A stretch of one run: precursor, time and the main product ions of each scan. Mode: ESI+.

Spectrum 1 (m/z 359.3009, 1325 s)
57.0660 8
67.0525 24
69.0678 26
71.0851 97
81.0684 40
83.0847 33
85.1017 75
95.0863 100
97.1024 27
99.1144 15
109.1039 31
111.1174 20
123.1164 15
137.1291 10
267.2675 36
268.2726 13
341.3019 13
341.3591 12

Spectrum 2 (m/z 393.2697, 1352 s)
95.0843 6
208.1426 5
376.2643 100
377.2607 51
377.4155 7
378.2650 10

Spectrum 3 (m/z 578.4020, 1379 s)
147.0402 7
159.0763 7
161.0977 8
171.1295 8
185.1041 9
241.1586 100
242.1684 30
259.1703 41
260.1686 14
282.1960 7
285.2263 7
480.3925 5

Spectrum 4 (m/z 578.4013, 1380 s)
161.0924 10
241.1589 100
242.1618 20
259.1730 30
259.2225 5
260.1716 14
276.1884 5
285.2175 8
291.1938 3
325.1478 4
435.7216 3
544.4341 4

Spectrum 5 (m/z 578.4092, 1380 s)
85.0650 7
159.0760 3
161.0979 11
173.1013 4
185.0958 6
199.1159 3
241.1600 100
242.1642 20
243.1609 5
255.1629 3
259.1681 37
260.1709 8
285.2163 5
303.2421 4

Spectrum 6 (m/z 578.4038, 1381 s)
85.0629 3
161.1014 9
185.0970 4
241.1587 100
242.1656 19
259.1695 33
260.1766 5
276.2386 4
285.2256 8

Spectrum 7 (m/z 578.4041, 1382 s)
85.0626 3
161.0966 7
185.0989 3
199.1125 3
241.1585 100
242.1673 16
259.1682 45
260.1740 8
286.2203 4

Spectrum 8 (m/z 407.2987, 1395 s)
93.0728 10
107.0852 25
107.1290 7
121.0656 11
133.1018 26
135.1164 15
137.0937 6
161.0952 21
162.1043 8
163.1269 6
179.1067 100
180.1088 11
211.1947 8

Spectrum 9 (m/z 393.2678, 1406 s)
149.0237 10
150.0254 3
293.2241 4
302.2079 3
304.8890 2
358.2445 3
376.2580 100
376.3825 6
377.1331 3
377.2555 28
377.3871 3

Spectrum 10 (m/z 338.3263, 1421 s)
69.0707 40
71.0849 45
81.0690 49
83.0845 100
95.0845 51
97.0636 23
97.1019 78
100.0778 23
107.0855 20
109.1037 22
111.0787 37
111.1142 29
114.0915 26
121.1011 28
123.1158 16
128.1063 26
135.1150 28
163.1463 23

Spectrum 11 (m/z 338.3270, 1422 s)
69.0697 75
71.0856 40
81.0690 37
83.0851 87
85.1012 19
93.0696 21
95.0843 34
97.1009 100
100.0755 45
107.0846 22
109.1010 30
111.0797 29
111.1165 30
114.0912 36
121.0994 24
128.1088 22
135.1150 31
149.1323 23

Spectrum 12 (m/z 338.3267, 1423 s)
69.0690 64
71.0849 30
81.0689 39
83.0854 100
85.1013 24
93.0705 22
95.0846 37
97.0653 25
97.1016 90
100.0760 41
109.1010 29
111.0794 28
111.1171 32
114.0901 31
121.1010 28
125.0959 22
135.1184 31
149.1305 21

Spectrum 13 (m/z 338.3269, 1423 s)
69.0697 74
71.0852 42
81.0695 35
83.0850 100
85.1004 27
86.0586 18
95.0854 45
97.0654 21
97.1006 71
100.0754 30
107.0845 24
109.1010 27
111.0799 28
111.1162 38
114.0913 33
121.1009 22
135.1156 32
142.1219 17

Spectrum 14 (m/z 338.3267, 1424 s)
69.0700 74
71.0851 39
81.0695 39
83.0847 100
85.1016 32
93.0699 21
95.0851 40
97.0649 32
97.1012 85
100.0756 35
107.0858 22
109.1018 36
111.0804 28
111.1162 44
114.0911 43
121.1009 38
135.1161 29
149.1317 22

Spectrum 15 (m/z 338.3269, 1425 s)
69.0696 71
71.0853 45
81.0701 34
83.0856 100
85.1012 38
95.0867 45
97.0634 31
97.1008 99
100.0748 48
109.0999 38
111.0795 30
111.1155 34
114.0910 47
121.1003 35
125.0964 24
128.1085 23
135.1174 30
149.1338 23

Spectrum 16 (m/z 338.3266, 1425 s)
69.0691 79
71.0853 42
81.0698 32
83.0850 100
85.1021 24
86.0581 22
95.0866 55
97.0650 27
97.1010 89
100.0750 33
109.1010 34
111.0787 34
111.1175 26
114.0913 37
121.1011 30
125.0949 23
135.1165 30
149.1328 23

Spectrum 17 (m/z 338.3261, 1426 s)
69.0693 75
71.0852 32
81.0694 43
83.0855 100
85.1009 32
86.0594 20
93.0698 21
95.0857 55
97.0648 33
97.1008 84
100.0753 48
109.1011 38
111.0810 25
111.1160 41
114.0904 40
121.1017 25
135.1175 26
149.1302 22

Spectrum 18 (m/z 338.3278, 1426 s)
69.0699 87
71.0845 43
81.0699 52
83.0851 100
85.1008 29
95.0857 48
97.0645 33
97.1009 91
100.0748 37
107.0868 26
109.1028 29
111.0803 27
111.1151 37
114.0915 40
121.1009 29
128.1069 25
135.1182 23
149.1339 23

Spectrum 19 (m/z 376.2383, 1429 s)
218.1251 48
292.2010 100
292.2640 40
293.1980 65
302.1900 59
303.2002 47
361.0100 45

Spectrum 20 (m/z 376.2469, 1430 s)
209.1270 58
211.1121 35
292.1991 55
293.1895 77
302.0091 31
302.1841 100
303.1812 35
358.2526 35

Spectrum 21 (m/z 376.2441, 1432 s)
135.0770 28
209.1273 55
275.1807 34
292.1995 59
293.2177 49
294.1877 38
302.1843 100
358.2489 30

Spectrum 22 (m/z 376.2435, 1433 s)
209.1244 39
218.1586 47
292.1987 59
293.1832 100
302.1844 99
358.2715 59

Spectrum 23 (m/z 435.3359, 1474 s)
93.0686 6
107.0861 12
121.0642 6
133.1003 22
135.1154 10
161.0989 15
179.1066 100
180.1107 16
181.1331 5
197.1250 8

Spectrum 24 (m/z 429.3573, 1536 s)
71.0854 15
109.1016 6
137.0626 7
149.0930 11
161.0978 6
163.1116 26
165.0921 100
166.0943 22
175.1165 6
177.0901 10
191.1062 12
191.1393 9
205.1229 11
215.1399 9
219.1356 11
219.1691 6
233.1527 6
275.2129 7

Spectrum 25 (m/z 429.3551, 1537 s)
71.0829 13
85.1001 12
95.0823 13
105.0683 7
107.0674 6
109.1004 8
135.0845 7
149.0976 7
149.1212 14
163.1106 16
165.0908 100
165.1566 7
166.0945 10
177.0912 12
205.1273 12
219.1362 13
247.1686 8
384.3724 7

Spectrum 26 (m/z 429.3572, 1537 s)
71.0855 9
85.1075 8
127.1711 6
163.1167 10
164.1105 7
165.0911 100
165.1816 5
166.0928 14
167.0908 8
175.0815 6
177.0885 12
191.1112 7
205.1218 10
219.1380 10
220.1320 5
233.1474 6
247.1575 6
317.2883 6

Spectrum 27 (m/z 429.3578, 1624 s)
71.0852 12
85.1038 5
99.1161 8
109.0981 5
149.0981 8
163.1100 14
165.0891 100
166.0939 7
175.1093 13
177.0905 12
191.1071 9
201.1272 6
205.1200 12
206.1237 6
215.1299 7
219.1406 8
233.1495 8
303.2205 6

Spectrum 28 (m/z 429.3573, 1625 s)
71.0848 10
85.1002 6
95.0849 8
163.1149 25
164.1149 6
165.0919 100
166.0842 9
175.1134 7
177.0954 9
191.1048 15
192.1077 6
205.1223 29
219.1401 15
247.1648 10
255.9647 7
261.1819 6
262.1936 6
401.3607 6

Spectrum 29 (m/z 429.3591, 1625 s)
71.0843 8
81.0686 8
85.0970 11
149.0968 8
163.1122 17
165.0914 100
166.0916 29
175.1051 9
177.0923 10
177.1262 11
187.1114 7
191.1114 17
201.1318 8
205.1216 28
219.1385 12
233.1559 10
289.2228 8
429.3633 43

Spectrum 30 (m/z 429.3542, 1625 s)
71.0859 17
85.1054 10
95.0830 10
97.0884 5
139.0766 8
149.0899 7
163.1139 19
165.0908 100
166.0966 12
175.1096 9
177.0933 10
187.1168 6
191.1081 12
205.1172 18
219.1409 10
229.2109 7
233.1439 5
387.3223 6

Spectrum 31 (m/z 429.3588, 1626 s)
71.0838 10
95.0923 10
97.0961 5
139.0720 5
149.0996 14
163.1101 22
165.0894 100
166.0953 12
175.1059 10
177.0928 16
178.1111 5
189.1398 5
191.1031 15
205.1207 7
233.1546 5
275.2076 7
373.3094 6
401.3390 6

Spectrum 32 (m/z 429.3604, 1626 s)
71.0881 7
85.1001 7
95.0875 8
149.0945 9
151.0704 5
163.1142 14
165.0911 100
166.0927 17
177.0916 18
179.1054 5
191.1082 21
201.1233 5
205.1218 20
219.1429 7
261.1738 7
275.2036 5
331.2675 5
402.3640 7

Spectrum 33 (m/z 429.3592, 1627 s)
69.0720 5
85.1018 16
149.0930 11
163.1130 17
164.0956 5
165.0894 100
166.0970 12
173.0952 6
175.1104 9
177.0903 7
191.1115 8
201.1313 6
205.1215 15
219.1373 10
233.1478 8
275.1940 6
303.2309 5
401.3333 6

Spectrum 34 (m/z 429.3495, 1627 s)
71.0849 15
85.1029 10
95.0883 6
123.1212 5
149.0941 9
163.1119 20
165.0908 100
166.0955 14
175.1147 10
177.0899 13
189.1392 6
191.1074 22
191.1399 7
205.1213 12
219.1383 13
220.1485 5
233.1523 12
303.2378 7

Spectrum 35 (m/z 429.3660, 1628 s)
81.0692 10
85.1013 12
95.0858 5
109.0971 8
153.1823 5
163.1085 21
165.0906 100
166.0982 10
166.1290 5
177.0899 11
191.1055 7
205.1214 19
206.1196 5
219.1400 10
233.1647 6
247.1638 5
275.2047 5
318.2457 5

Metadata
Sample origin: Eremophila phyllopoda
Mass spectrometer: micrOTOF-Q II
Study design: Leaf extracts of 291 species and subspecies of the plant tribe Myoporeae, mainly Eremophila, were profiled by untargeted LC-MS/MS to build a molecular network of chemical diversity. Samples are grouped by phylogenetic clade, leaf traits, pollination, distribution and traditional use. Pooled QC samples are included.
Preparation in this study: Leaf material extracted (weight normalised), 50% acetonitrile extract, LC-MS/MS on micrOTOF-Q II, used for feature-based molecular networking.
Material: leaf extract
Phylogenetic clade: h11
Setting: eremean
Study: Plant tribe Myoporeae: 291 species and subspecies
